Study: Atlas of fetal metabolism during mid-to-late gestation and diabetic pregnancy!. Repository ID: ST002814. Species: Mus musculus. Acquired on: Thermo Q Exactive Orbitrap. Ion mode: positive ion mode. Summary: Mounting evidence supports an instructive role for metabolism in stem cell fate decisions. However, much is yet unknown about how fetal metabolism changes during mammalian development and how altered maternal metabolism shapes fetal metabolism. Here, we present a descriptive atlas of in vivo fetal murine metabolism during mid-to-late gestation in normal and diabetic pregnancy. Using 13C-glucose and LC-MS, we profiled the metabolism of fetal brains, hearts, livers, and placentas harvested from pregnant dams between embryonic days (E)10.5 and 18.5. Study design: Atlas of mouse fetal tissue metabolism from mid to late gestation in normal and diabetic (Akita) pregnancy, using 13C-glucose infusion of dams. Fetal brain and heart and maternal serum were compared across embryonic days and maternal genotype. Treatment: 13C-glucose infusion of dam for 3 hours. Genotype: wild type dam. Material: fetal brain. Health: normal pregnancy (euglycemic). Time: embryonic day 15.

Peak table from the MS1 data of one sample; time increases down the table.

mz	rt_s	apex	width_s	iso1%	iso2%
167.1540	11	2.0e4	27	-	-
100.0396	18	4.9e3	27	-	-
164.1279	21	6.5e3	58	-	-
359.1213	25	5.4e3	65	-	-
165.0674	25	4.9e3	55	-	-
196.1176	28	4.8e3	54	-	-
212.1300	31	6.2e4	34	-	-
212.0635	31	4.6e4	20	-	-
212.1731	31	3.3e4	24	-	-
158.1731	31	5.0e3	28	-	-
408.3671	31	4.9e3	31	-	-
452.3933	31	4.6e3	44	-	-
241.1443	31	4.2e3	55	-	-
150.0760	31	3.6e3	20	-	-
147.0762	35	4.2e3	24	-	-
212.0143	38	5.9e4	34	-	-
171.1201	38	7.9e3	27	-	-
160.1078	42	3.8e3	27	-	-
299.2573	45	4.3e3	44	-	-
227.1634	45	4.2e3	51	-	-
140.0817	45	3.7e3	24	-	-
89.0713	49	4.1e3	31	-	-
200.9678	52	5.1e3	58	-	-
331.1727	52	4.9e3	51	-	-
380.1905	52	4.3e3	45	-	-
212.1776	55	6.6e4	45	-	-
171.1722	55	1.0e4	45	-	-
243.1373	55	9.7e3	61	-	-
203.9555	55	4.7e3	44	-	-
215.1385	55	4.6e3	24	-	-
433.0409	55	4.0e3	41	-	-
182.1173	59	5.6e3	34	-	-
126.0525	59	5.3e3	41	-	-
163.0326	59	5.2e3	58	-	-
211.1438	59	4.9e3	24	-	-
147.1125	59	4.6e3	34	-	-
194.1288	59	4.1e3	27	-	-
229.1261	59	4.0e3	17	-	-
212.1262	62	4.8e4	44	-	-
627.1144	62	5.5e3	17	-	-
